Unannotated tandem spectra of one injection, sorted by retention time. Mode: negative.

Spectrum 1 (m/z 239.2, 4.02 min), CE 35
strong (>30%): 194.5 198.6 218.3 154.3
medium (5-30%): 170.6 174.2 191.2 222.6 239.2 178.2

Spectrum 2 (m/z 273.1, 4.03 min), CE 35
strong (>30%): 232.4 252.3 168.4 228.3 170.2 208.4 192.5 201.6
medium (5-30%): 204.3 212.5

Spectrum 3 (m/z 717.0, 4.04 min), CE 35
strong (>30%): 716.6 492.5 596.5 576.5 318.3 434.2 512.5 676.7 370.3 410.5

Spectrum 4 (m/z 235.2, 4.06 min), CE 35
strong (>30%): 214.4 194.4 206.4 216.2
medium (5-30%): 166.4 150.3 171.5 142.2 152.2 174.1

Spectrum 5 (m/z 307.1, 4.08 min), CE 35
strong (>30%): 266.3 214.3 286.5
medium (5-30%): 152.4 246.2 202.2 260.3 154.4 182.3 183.2

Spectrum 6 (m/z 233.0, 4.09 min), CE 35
strong (>30%): 204.5 214.2 186.5 212.2 185.2
medium (5-30%): 132.2 192.5 172.3 168.6 184.2

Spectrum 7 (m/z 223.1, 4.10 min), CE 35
strong (>30%): 182.3 202.5 116.3
medium (5-30%): 204.4 178.4 194.4 158.3 155.2 140.3 154.3

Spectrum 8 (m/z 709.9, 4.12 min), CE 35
strong (>30%): 649.8 689.8 377.6 523.8 709.6 428.8 465.2 381.3 416.5 340.7

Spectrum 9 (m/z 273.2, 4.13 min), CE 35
strong (>30%): 232.3 252.5 168.2 188.4 191.9 228.4 253.1
medium (5-30%): 170.2 273.4 166.3

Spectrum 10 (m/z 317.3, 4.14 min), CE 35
strong (>30%): 238.4 300.5 196.5 270.5
medium (5-30%): 317.6 181.4 272.8 232.3 192.4 212.4

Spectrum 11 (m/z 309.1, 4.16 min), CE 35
strong (>30%): 204.4 288.3 224.4 248.4 268.4
medium (5-30%): 151.3 220.2 135.3 208.3 244.4

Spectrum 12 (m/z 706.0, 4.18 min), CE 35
strong (>30%): 705.9 605.6 625.6 685.7 348.3 481.5 408.5
medium (5-30%): 316.2 360.5 412.3

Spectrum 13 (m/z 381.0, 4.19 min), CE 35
strong (>30%): 340.5 360.4 320.4 300.4 334.5 171.4
medium (5-30%): 256.3 232.2 316.5 312.5

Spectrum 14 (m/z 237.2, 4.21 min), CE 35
strong (>30%): 216.3 196.2
medium (5-30%): 152.3 200.6 170.3 104.3 218.6 192.4 172.5 208.0

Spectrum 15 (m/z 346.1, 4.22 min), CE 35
strong (>30%): 330.5
medium (5-30%): 300.5 239.2 299.9
weak (<5%): 329.7

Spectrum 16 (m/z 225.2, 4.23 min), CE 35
strong (>30%): 204.4
medium (5-30%): 184.5 155.4 180.9 196.3 180.4 176.2 140.6 110.3 136.3

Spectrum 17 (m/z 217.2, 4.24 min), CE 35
strong (>30%): 196.5 152.4 188.2 148.4
medium (5-30%): 146.5 156.3 168.2 154.4 156.9 132.5

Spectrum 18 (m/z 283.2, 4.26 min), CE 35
strong (>30%): 262.4 222.3 242.3 178.4 216.4 214.3
medium (5-30%): 198.3 218.3 156.4 264.4

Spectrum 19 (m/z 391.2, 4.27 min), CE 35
strong (>30%): 171.4
medium (5-30%): 330.5 310.4 350.4 370.5
weak (<5%): 266.3 284.2 155.4 304.2 236.0

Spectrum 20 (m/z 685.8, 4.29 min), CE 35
strong (>30%): 685.6 525.3 625.6 441.6 605.5 368.6 479.6 565.6
medium (5-30%): 394.7 645.6

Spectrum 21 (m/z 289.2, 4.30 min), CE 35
strong (>30%): 244.3 248.4 268.3 232.4
medium (5-30%): 228.5 164.3 242.4 233.3 114.4 240.5

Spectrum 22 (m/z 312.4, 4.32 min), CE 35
strong (>30%): 312.4
medium (5-30%): 272.4 292.3 276.2 265.6 138.3 252.4 188.3 293.6 208.2

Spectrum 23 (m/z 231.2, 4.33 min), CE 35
strong (>30%): 210.3 182.2 184.3 190.2
medium (5-30%): 146.2 212.5 170.7 140.3 185.6 166.4

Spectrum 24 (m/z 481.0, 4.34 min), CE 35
strong (>30%): 440.4 460.5 400.4 380.5 336.4 420.3 340.4 312.5 334.4 255.7

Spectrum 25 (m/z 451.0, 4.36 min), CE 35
strong (>30%): 306.5 390.5 410.4 370.4 430.3 326.5 298.4
medium (5-30%): 330.3 346.4 366.3

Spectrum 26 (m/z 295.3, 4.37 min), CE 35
strong (>30%): 254.3 266.3 274.4 194.4 210.3 178.6 276.5 136.4 228.6 237.8

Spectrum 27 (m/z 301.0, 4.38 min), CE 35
strong (>30%): 285.6 280.3 216.4 240.4 284.6
medium (5-30%): 196.3 260.3 198.0 217.1 254.6

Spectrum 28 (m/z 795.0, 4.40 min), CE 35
strong (>30%): 794.7 774.8 714.6 584.6 550.7 570.5 694.7 606.4 654.5 308.8

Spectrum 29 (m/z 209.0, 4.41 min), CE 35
strong (>30%): 144.3 172.3 188.5 160.2
medium (5-30%): 140.5 180.9 120.2 124.4 148.4 164.4

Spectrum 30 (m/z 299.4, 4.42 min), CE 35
strong (>30%): 196.3 238.5 154.3
weak (<5%): 155.1 136.0

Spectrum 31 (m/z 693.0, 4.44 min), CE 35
strong (>30%): 692.7 632.6 592.5 672.6 428.4 398.3 512.5 392.5 448.5 612.6

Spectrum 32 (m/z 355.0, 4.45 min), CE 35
strong (>30%): 314.4 334.5 210.5 230.4
medium (5-30%): 306.5 294.3 337.3 270.2 208.1 204.5

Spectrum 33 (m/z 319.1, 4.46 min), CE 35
strong (>30%): 298.3 214.4 278.2 258.4
medium (5-30%): 300.4 168.3 234.2 194.4 250.5 202.1

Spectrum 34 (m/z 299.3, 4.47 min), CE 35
strong (>30%): 196.4 299.6 238.4
medium (5-30%): 154.3 278.3
weak (<5%): 280.1 197.1 194.2

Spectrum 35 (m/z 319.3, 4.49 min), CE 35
strong (>30%): 298.3 214.4 194.4 278.4
medium (5-30%): 232.6 300.6 234.5 256.7 299.3 144.3

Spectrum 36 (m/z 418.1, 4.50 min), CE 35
strong (>30%): 180.3 371.6
medium (5-30%): 357.5 181.2 373.7 397.4 259.6 329.5 377.5 313.5

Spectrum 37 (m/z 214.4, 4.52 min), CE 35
strong (>30%): 155.4
medium (5-30%): 156.4

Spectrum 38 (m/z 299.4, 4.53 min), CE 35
strong (>30%): 299.6 196.3
medium (5-30%): 154.3 197.9 238.1
weak (<5%): 258.1

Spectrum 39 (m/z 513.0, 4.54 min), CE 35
strong (>30%): 452.4 492.5 388.5 348.6 472.4 412.4 368.4 408.4 432.4 322.5

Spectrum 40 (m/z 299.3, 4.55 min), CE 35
strong (>30%): 299.5
medium (5-30%): 196.3 238.4 154.2 278.3

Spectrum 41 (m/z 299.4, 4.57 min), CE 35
strong (>30%): 299.4
medium (5-30%): 196.2
weak (<5%): 297.3

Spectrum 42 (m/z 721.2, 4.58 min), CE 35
strong (>30%): 556.6 536.4 600.6 492.5 454.4 680.7 414.7 430.4 480.5 352.5

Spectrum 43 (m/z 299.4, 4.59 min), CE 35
strong (>30%): 196.4 238.4 154.4 197.2
medium (5-30%): 239.3 211.1 296.3

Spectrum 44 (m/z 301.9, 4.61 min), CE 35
strong (>30%): 217.4 241.4 281.5 285.5 233.4 189.3 199.2 198.6 255.7
medium (5-30%): 286.8

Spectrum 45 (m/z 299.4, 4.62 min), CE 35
strong (>30%): 299.5 196.3
medium (5-30%): 238.6 280.9 166.0 239.1 197.1
weak (<5%): 238.2

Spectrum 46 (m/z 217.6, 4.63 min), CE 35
strong (>30%): 171.4
medium (5-30%): 155.5
weak (<5%): 122.4 109.4

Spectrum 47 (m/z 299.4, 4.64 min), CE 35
strong (>30%): 299.4 196.4
medium (5-30%): 154.2 238.5 197.1
weak (<5%): 237.9 239.1

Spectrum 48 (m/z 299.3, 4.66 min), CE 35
strong (>30%): 196.4
medium (5-30%): 238.8

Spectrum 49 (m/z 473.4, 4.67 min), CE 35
strong (>30%): 171.4 298.6 473.7 172.4 156.6
weak (<5%): 155.2

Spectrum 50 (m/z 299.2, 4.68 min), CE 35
strong (>30%): 154.2 196.2
medium (5-30%): 154.9 136.3
weak (<5%): 127.1

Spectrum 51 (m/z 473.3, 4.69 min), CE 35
strong (>30%): 298.5 155.5 172.0

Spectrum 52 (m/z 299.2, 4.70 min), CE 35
strong (>30%): 154.4 196.2 136.2 166.5
medium (5-30%): 155.2 252.9 278.2
weak (<5%): 238.2

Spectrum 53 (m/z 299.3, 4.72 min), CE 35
strong (>30%): 196.3 299.6 238.5
medium (5-30%): 154.3
weak (<5%): 197.8

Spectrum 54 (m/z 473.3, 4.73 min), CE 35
strong (>30%): 456.7 204.5
medium (5-30%): 442.8 298.0

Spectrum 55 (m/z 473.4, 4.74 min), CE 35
strong (>30%): 456.7
medium (5-30%): 442.7 204.3 400.6 457.7

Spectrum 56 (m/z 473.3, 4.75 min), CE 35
strong (>30%): 456.7 204.5
medium (5-30%): 442.8 457.8

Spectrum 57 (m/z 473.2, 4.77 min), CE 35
strong (>30%): 204.4 456.6
medium (5-30%): 457.7 442.7

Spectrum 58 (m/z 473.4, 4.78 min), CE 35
strong (>30%): 456.7 204.5
medium (5-30%): 442.5 457.7

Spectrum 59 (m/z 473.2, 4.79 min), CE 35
strong (>30%): 456.7 457.7
medium (5-30%): 205.1 400.8

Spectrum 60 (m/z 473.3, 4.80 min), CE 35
strong (>30%): 456.8

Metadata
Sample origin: Mus musculus
Acquired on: ABI Sciex 5500 QTrap
Sample: method: EMS with IDA, negative mode, C18; material: embryonic eye lens; genotype: Gpx4 knockout; time: embryonic day 18.5; chromatography: Reversed phase; Thermo Accucore C18 (100 x 4.6mm, 2um); sample source: Eye lens tissue
Study: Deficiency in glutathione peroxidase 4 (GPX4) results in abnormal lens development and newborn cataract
